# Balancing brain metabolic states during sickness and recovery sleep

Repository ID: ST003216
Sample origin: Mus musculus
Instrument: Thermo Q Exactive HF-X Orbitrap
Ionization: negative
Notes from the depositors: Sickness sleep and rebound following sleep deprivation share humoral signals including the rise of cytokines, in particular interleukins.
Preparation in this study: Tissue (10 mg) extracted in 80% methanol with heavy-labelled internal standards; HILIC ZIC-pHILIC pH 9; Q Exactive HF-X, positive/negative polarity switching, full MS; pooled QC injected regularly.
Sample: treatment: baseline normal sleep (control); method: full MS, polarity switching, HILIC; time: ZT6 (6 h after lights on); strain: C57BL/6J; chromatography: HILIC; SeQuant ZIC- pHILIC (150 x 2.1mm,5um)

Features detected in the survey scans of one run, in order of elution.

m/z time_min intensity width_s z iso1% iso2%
129.0920 19.87 2.6e6 25 - - -
96.9696 19.87 1.5e6 8 - - -
93.0013 19.87 8.4e5 37 - - -
171.1390 19.89 1.6e6 8 - - -
137.9404 19.89 6.7e5 55 - - -
85.0294 19.89 4.5e5 25 - - -
107.0362 19.89 1.8e5 6 - - -
240.8707 19.89 1.8e5 103 - - -
143.1076 19.91 3.3e6 28 - - -
128.0352 19.91 2.2e6 16 - - -
106.0410 19.91 1.2e6 6 - - -
132.0566 19.91 1.6e5 6 - - -
73.0295 19.93 2.1e6 7 - - -
255.2329 19.95 2.4e6 16 - - -
96.9695 19.97 1.4e6 48 - - -
255.2328 20.05 2.4e6 7 - - -
166.9935 20.05 9.5e5 23 - - -
143.1076 20.07 3.4e6 7 - - -
219.1753 20.09 2.7e6 99 - - -
93.0345 20.10 3.6e6 7 - - -
116.9284 20.10 7.8e5 70 - - -
107.0362 20.10 2.4e5 5 - - -
87.0451 20.14 3.4e6 20 - - -
166.9936 20.14 9.1e5 33 - - -
138.0195 20.16 3.7e6 23 - - -
255.2328 20.16 2.6e6 9 - - -
151.0399 20.16 6.8e5 69 - - -
78.9590 20.26 4.0e5 6 - - -
133.0141 20.26 1.6e5 139 - - -
129.0920 20.28 2.6e6 24 - - -
106.0410 20.28 2.1e6 16 - - -
128.0352 20.28 2.1e6 46 - - -
91.0300 20.30 3.1e5 12 - - -
298.9133 20.35 1.4e5 140 - - -
93.0345 20.37 3.6e6 6 - - -
93.0013 20.39 7.7e5 97 - - -
132.0566 20.41 4.3e5 16 - - -
148.0515 20.41 2.8e5 10 - - -
145.0519 20.41 2.4e5 15 - - -
175.0625 20.41 1.5e5 10 - - -
177.0781 20.41 1.4e5 12 - - -
174.9565 20.45 2.7e5 31 - - -
129.0920 20.47 2.5e6 7 - - -
109.0406 20.47 9.2e5 16 - - -
107.0362 20.47 5.1e5 10 - - -
136.0515 20.47 2.8e5 10 - - -
82.0410 20.47 2.3e5 7 - - -
110.0358 20.47 2.3e5 7 - - -
120.0566 20.47 2.3e5 16 - - -
134.0359 20.47 2.1e5 17 - - -
150.0671 20.47 1.8e5 10 - - -
130.0409 20.47 1.7e5 15 - - -
107.0443 20.47 1.7e5 15 - - -
122.0358 20.47 1.5e5 16 - - -
105.0457 20.47 1.5e5 16 - - -
147.0675 20.47 1.4e5 9 - - -
115.0399 20.53 1.0e6 112 - - -
138.0195 20.55 3.7e6 23 - - -
143.1076 20.57 3.6e6 22 - - -
93.0345 20.59 3.7e6 6 - - -
87.0451 20.59 3.4e6 8 - - -
85.0294 20.64 5.8e5 38 - - -
129.0920 20.68 2.6e6 13 - - -
73.0294 20.68 2.3e6 26 - - -
283.2641 20.74 2.3e6 86 - - -
87.0451 20.78 3.6e6 25 - - -
143.1076 20.78 3.3e6 10 - - -
255.2329 20.78 3.0e6 35 - - -
129.0920 20.78 2.5e6 7 - - -
158.1266 20.80 4.5e5 169 - - -
84.0090 20.82 1.1e6 8 - - -
109.0406 20.82 1.1e6 6 - - -
83.0250 20.82 9.7e5 7 - - -
107.0362 20.82 5.6e5 6 - - -
132.0566 20.82 4.2e5 6 - - -
82.0410 20.82 3.1e5 7 - - -
136.0515 20.82 3.0e5 6 - - -
111.0563 20.82 2.7e5 6 - - -
145.0518 20.82 2.7e5 8 - - -
148.0515 20.82 2.6e5 6 - - -
110.0358 20.82 2.4e5 6 - - -
105.0457 20.82 2.3e5 5 - - -
150.0671 20.82 2.2e5 5 - - -
133.0518 20.82 2.2e5 12 - - -
134.0359 20.82 2.1e5 6 - - -
130.0409 20.82 2.1e5 8 - - -
82.0298 20.82 2.0e5 7 - - -
122.0358 20.82 1.9e5 6 - - -
81.0457 20.82 1.8e5 6 - - -
147.0675 20.82 1.6e5 8 - - -
138.0671 20.82 1.6e5 6 - - -
175.0624 20.82 1.4e5 7 - - -
87.0451 20.83 3.5e6 13 - - -
101.0243 20.83 5.4e5 287 - - -
138.0195 20.87 3.5e6 9 - - -
73.0294 20.87 2.2e6 6 - - -
209.0017 20.87 1.4e5 63 - - -
106.0409 20.89 3.3e6 5 - - -
85.0294 20.91 6.8e5 16 - - -
93.0345 20.95 3.8e6 12 - - -
143.1076 20.95 3.2e6 6 - - -
255.2328 20.95 3.0e6 6 - - -
128.0352 20.95 1.6e6 6 - - -
171.1389 20.95 1.6e6 128 - - -
84.0090 20.95 1.2e6 13 - - -
151.0399 20.95 7.0e5 163 - - -
105.9698 20.95 4.9e5 38 - - -
114.9362 20.97 2.1e5 25 - - -
106.0409 20.99 1.6e6 6 - - -
112.9855 21.01 8.7e5 9 - - -
106.0410 21.05 2.7e6 3 - - -
115.0400 21.05 9.7e5 12 - - -
138.0196 21.06 3.6e6 7 - - -
143.1076 21.06 3.3e6 7 - - -
96.9695 21.06 1.2e6 97 - - -
137.9404 21.06 6.3e5 47 - - -
73.0294 21.08 2.3e6 13 - - -
116.9284 21.14 6.5e5 18 - - -
91.0301 21.18 5.2e5 6 - - -
132.0566 21.18 5.1e5 6 - - -
120.0566 21.18 3.9e5 6 - - -
145.0518 21.18 3.0e5 7 - - -
107.0443 21.18 2.6e5 6 - - -
130.0409 21.18 2.5e5 8 - - -
133.0519 21.18 2.5e5 6 - - -
110.0359 21.18 2.4e5 13 - - -
105.0457 21.18 2.4e5 6 - - -
150.0671 21.18 1.9e5 8 - - -
118.0409 21.18 1.9e5 6 - - -
186.0785 21.18 1.7e5 10 - - -
157.0520 21.18 1.6e5 6 - - -
131.0362 21.18 1.6e5 9 - - -
95.0250 21.18 1.6e5 9 - - -
147.0674 21.18 1.5e5 7 - - -
171.0676 21.18 1.5e5 3 - - -
159.0677 21.18 1.4e5 6 - - -
93.0345 21.20 3.8e6 10 - - -
283.2641 21.20 2.6e6 37 - - -
73.0295 21.20 2.3e6 10 - - -
128.0352 21.20 1.7e6 85 - - -
109.0406 21.20 8.9e5 13 1 5 -
107.0362 21.20 6.1e5 6 - - -
121.0518 21.20 3.5e5 6 - - -
163.0623 21.20 3.4e5 6 - - -
136.0515 21.20 3.0e5 9 - - -
148.0515 21.20 2.9e5 6 - - -
82.0410 21.20 2.4e5 15 - - -
134.0359 21.20 2.1e5 6 - - -
122.0358 21.20 1.9e5 9 - - -
162.0672 21.20 1.5e5 5 - - -
138.0671 21.20 1.5e5 9 - - -
135.0676 21.20 1.4e5 6 - - -
87.0451 21.22 3.6e6 5 - - -
143.1076 21.22 3.3e6 9 - - -
115.0400 21.22 9.6e5 20 - - -
135.9450 21.24 1.6e6 22 - - -
255.2329 21.26 3.2e6 16 - - -
129.0920 21.26 2.6e6 22 - - -
112.9855 21.26 9.0e5 69 - - -
114.9361 21.28 2.0e5 7 - - -
143.1076 21.31 3.3e6 9 - - -
255.2329 21.31 3.1e6 9 - - -
129.0920 21.31 2.5e6 8 - - -
135.9450 21.35 1.5e6 6 - - -
93.0345 21.37 3.7e6 7 - - -
73.0294 21.37 2.3e6 7 - - -
114.9361 21.37 2.3e5 5 - - -
87.0451 21.39 3.6e6 9 - - -
166.0542 21.39 3.3e6 140 - - -
138.0195 21.41 3.5e6 9 - - -
135.9450 21.43 1.5e6 10 - - -
73.0295 21.45 2.2e6 6 - - -
85.0295 21.45 7.8e5 34 - - -
105.0556 21.45 4.6e5 95 - - -
137.9404 21.47 6.5e5 269 - - -
138.0196 21.49 3.6e6 5 - - -
255.2330 21.49 3.2e6 5 - - -
105.9699 21.49 4.2e5 9 - - -
114.9361 21.49 2.1e5 15 - - -
116.9284 21.52 5.7e5 49 - - -
91.0300 21.56 4.1e5 8 - - -
147.0674 21.56 1.4e5 5 - - -
174.9565 21.58 1.7e5 34 - - -
93.0345 21.64 3.7e6 18 - - -
138.0195 21.64 3.5e6 15 - - -
143.1076 21.64 3.2e6 20 - - -
129.0920 21.64 2.6e6 45 - - -
135.9449 21.70 1.6e6 30 - - -
83.0250 21.70 1.4e6 5 - - -
91.0300 21.70 7.8e5 5 - - -
82.0410 21.70 5.7e5 5 - - -
145.0518 21.70 4.2e5 5 - - -
148.0515 21.70 3.9e5 5 - - -
111.0562 21.70 3.5e5 5 - - -
68.0141 21.70 2.8e5 5 - - -
81.0457 21.70 2.8e5 5 - - -
122.0358 21.70 2.5e5 8 - - -
130.0409 21.70 2.4e5 5 - - -
147.0675 21.70 2.0e5 5 - - -
82.0298 21.70 1.9e5 5 - - -
118.0409 21.70 1.9e5 5 - - -
76.9880 21.70 1.9e5 8 - - -
175.0624 21.70 1.7e5 9 - - -
114.9361 21.72 2.1e5 7 - - -
255.2328 21.75 3.3e6 39 - - -
93.0345 21.77 3.6e6 11 - - -
166.9935 21.79 8.7e5 20 - - -
107.0362 21.83 2.3e6 5 - - -
109.0406 21.83 1.7e6 7 1 5 -
121.0518 21.83 1.2e6 5 - - -
132.0566 21.83 1.2e6 5 - - -
163.0624 21.83 1.1e6 11 - - -
82.0410 21.83 8.9e5 5 - - -
148.0515 21.83 8.3e5 5 - - -
145.0518 21.83 8.3e5 5 - - -
136.0514 21.83 7.6e5 6 - - -
134.0359 21.83 6.1e5 5 - - -
122.0358 21.83 5.9e5 5 - - -
124.0514 21.83 5.8e5 5 - - -
150.0671 21.83 5.1e5 5 - - -
120.0566 21.83 4.7e5 6 - - -
175.0624 21.83 4.2e5 5 - - -
133.0518 21.83 3.9e5 6 - - -
131.0361 21.83 3.7e5 5 - - -
110.0358 21.83 3.6e5 7 - - -
135.0675 21.83 3.6e5 5 - - -
147.0675 21.83 3.6e5 6 - - -
162.0671 21.83 3.5e5 5 - - -
108.0202 21.83 3.5e5 5 - - -
177.0780 21.83 3.4e5 5 - - -
95.0250 21.83 3.4e5 5 - - -
159.0676 21.83 3.3e5 5 - - -
81.0457 21.83 3.3e5 6 - - -
138.0671 21.83 3.3e5 6 - - -
149.0467 21.83 3.1e5 7 - - -
134.0722 21.83 2.9e5 5 - - -
157.0519 21.83 2.9e5 7 - - -
68.0141 21.83 2.8e5 6 - - -
125.0355 21.83 2.7e5 5 - - -
97.0406 21.83 2.7e5 7 - - -
189.0781 21.83 2.6e5 11 - - -
118.0409 21.83 2.3e5 7 - - -
161.0460 21.83 2.3e5 5 - - -
152.0464 21.83 2.3e5 5 - - -
173.0828 21.83 2.2e5 5 - - -
146.0722 21.83 1.8e5 7 - - -
186.0785 21.83 1.8e5 6 - - -
140.0464 21.83 1.8e5 8 - - -
108.0566 21.83 1.8e5 7 - - -
166.0619 21.83 1.7e5 10 - - -
121.0405 21.83 1.6e5 8 - - -
216.0889 21.83 1.6e5 7 - - -
127.0512 21.83 1.6e5 7 - - -
198.0784 21.83 1.5e5 7 - - -
160.0515 21.83 1.4e5 7 - - -
92.0253 21.85 5.0e5 7 - - -
105.0457 21.85 2.6e5 7 - - -
130.0408 21.85 2.3e5 7 - - -
114.9361 21.85 2.1e5 7 - - -
283.2641 21.89 2.5e6 63 - - -
75.0087 21.91 3.9e5 147 - - -
174.9565 21.91 1.4e5 45 - - -
93.0344 21.95 3.8e6 15 - - -
138.0195 21.96 3.6e6 22 - - -
143.1076 21.96 3.2e6 22 - - -
219.1753 21.96 2.4e6 28 - - -
237.1244 21.98 2.2e6 166 - - -
85.0294 22.02 7.9e5 24 - - -
84.0090 22.06 1.2e6 57 - - -
106.0409 22.08 2.5e6 7 - - -
89.0244 22.08 1.4e6 192 - - -
135.9449 22.08 1.2e6 119 - - -
107.0362 22.10 4.5e5 10 - - -
121.0518 22.10 2.2e5 14 - - -
93.0012 22.14 7.4e5 30 - - -
91.0300 22.18 3.9e5 6 - - -
132.0565 22.18 3.5e5 10 - - -
145.0518 22.18 2.4e5 5 - - -
133.0518 22.18 1.9e5 10 - - -
107.0443 22.18 1.9e5 9 - - -
87.0451 22.19 3.5e6 6 - - -
138.0195 22.21 3.5e6 8 - - -
143.1076 22.21 3.3e6 8 - - -
255.2329 22.21 3.0e6 6 - - -
129.0920 22.21 2.4e6 5 - - -
166.9935 22.21 9.7e5 25 - - -
84.0090 22.27 1.3e6 24 - - -
93.0345 22.29 3.7e6 21 - - -
138.0195 22.29 3.6e6 9 - - -
219.1753 22.29 2.5e6 20 - - -
85.0294 22.31 8.4e5 14 - - -
75.0087 22.33 3.8e5 22 - - -
87.0451 22.35 3.5e6 18 - - -
116.9284 22.35 5.2e5 86 - - -
114.9361 22.39 2.0e5 5 - - -
138.0195 22.44 3.6e6 5 - - -
143.1076 22.44 3.2e6 8 - - -
129.0920 22.44 2.5e6 15 - - -
73.0294 22.44 2.2e6 78 - - -
143.1076 22.46 3.2e6 3 - - -
106.0409 22.48 2.5e6 7 - - -
128.0352 22.48 1.1e6 63 - - -
107.0362 22.48 3.6e5 6 - - -
132.0566 22.48 2.5e5 7 - - -
136.0514 22.48 2.0e5 8 - - -
145.0518 22.48 1.6e5 8 - - -
121.0518 22.48 1.4e5 7 - - -
143.1076 22.54 3.3e6 20 - - -
219.1753 22.54 2.5e6 20 - - -
85.0294 22.54 8.0e5 15 - - -
138.0195 22.56 3.6e6 10 - - -
87.0451 22.58 3.7e6 15 - - -
237.1243 22.58 2.2e6 20 - - -
112.9855 22.58 7.7e5 145 - - -
93.0345 22.60 3.7e6 17 - - -
255.2328 22.62 3.0e6 20 - - -
84.0090 22.62 1.3e6 25 - - -
96.9695 22.62 1.1e6 7 - - -
114.9361 22.64 2.0e5 15 - - -
87.0451 22.65 3.5e6 6 - - -
96.9695 22.73 1.1e6 10 - - -
166.9935 22.73 9.4e5 16 - - -
107.0362 22.73 4.7e5 5 - - -
93.0345 22.75 3.8e6 5 - - -
87.0451 22.75 3.6e6 7 - - -
152.0352 22.75 4.8e5 84 - - -
145.0518 22.75 1.7e5 7 - - -
115.0399 22.79 9.6e5 95 - - -
93.0012 22.79 7.0e5 47 - - -
129.0920 22.87 2.7e6 64 - - -
219.1753 22.88 2.4e6 23 - - -
87.0451 22.90 3.4e6 13 - - -
143.1076 22.96 3.2e6 49 - - -
73.0294 22.96 2.1e6 10 - - -
114.9361 22.96 1.9e5 24 - - -
255.2328 22.98 3.0e6 32 - - -
105.0556 22.98 4.9e5 184 - - -
152.0351 22.98 4.7e5 37 - - -
96.9695 23.02 1.1e6 14 - - -
93.0345 23.10 3.6e6 7 - - -
91.0300 23.13 5.3e5 6 - - -
105.0457 23.13 2.2e5 7 - - -
186.0784 23.13 1.5e5 9 - - -
147.0674 23.13 1.4e5 10 - - -
166.9935 23.23 1.1e6 23 1 4 -
96.9695 23.25 9.9e5 18 - - -
93.0012 23.27 6.6e5 15 - - -
106.0409 23.29 2.9e6 9 - - -
107.0361 23.31 1.1e6 7 - - -
109.0405 23.31 8.5e5 9 - - -
132.0565 23.31 6.3e5 7 - - -
163.0623 23.31 5.0e5 5 - - -
121.0517 23.31 4.8e5 6 - - -
136.0514 23.31 3.3e5 9 - - -
148.0515 23.31 3.3e5 8 - - -
145.0518 23.31 3.2e5 6 - - -
133.0518 23.31 3.1e5 6 - - -
120.0565 23.31 3.0e5 8 - - -
134.0358 23.31 2.3e5 9 - - -
150.0670 23.31 2.1e5 8 - - -
122.0358 23.31 2.1e5 16 - - -
118.0409 23.31 2.1e5 16 - - -
177.0780 23.31 2.0e5 6 - - -
147.0675 23.31 1.8e5 3 - - -
175.0624 23.31 1.8e5 7 - - -
159.0676 23.31 1.8e5 6 - - -
138.0671 23.31 1.7e5 7 - - -
135.0675 23.31 1.6e5 14 - - -
162.0671 23.31 1.5e5 7 - - -
149.0467 23.31 1.4e5 7 - - -
157.0520 23.31 1.4e5 15 - - -
171.0676 23.31 1.4e5 13 - - -
93.0344 23.32 3.6e6 7 - - -
87.0450 23.38 3.5e6 21 - - -
96.9695 23.38 1.1e6 9 - - -
114.9361 23.40 1.9e5 13 - - -
106.0409 23.44 3.0e6 6 - - -
107.0362 23.44 9.9e5 5 - - -
132.0565 23.44 7.3e5 5 - - -
163.0621 23.44 4.4e5 5 - - -
121.0517 23.44 4.4e5 5 - - -
145.0518 23.44 3.6e5 6 - - -
148.0515 23.44 3.1e5 6 - - -
147.0675 23.44 2.4e5 6 - - -
134.0358 23.44 2.3e5 6 - - -
130.0408 23.44 2.1e5 7 - - -
122.0358 23.44 2.1e5 6 - - -
133.0518 23.44 2.1e5 6 - - -
131.0361 23.44 2.0e5 5 - - -
118.0409 23.44 1.9e5 5 - - -
105.0456 23.44 1.7e5 6 - - -
162.0671 23.44 1.6e5 5 - - -
87.0450 23.48 3.5e6 10 - - -
166.0512 23.48 1.6e5 17 - - -
73.0294 23.50 2.2e6 101 - - -
166.9935 23.54 1.1e6 28 - - -
128.0352 23.54 1.0e6 14 - - -
123.0214 23.54 1.8e5 8 - - -
93.0344 23.55 3.7e6 17 - - -
138.0195 23.55 3.6e6 55 - - -
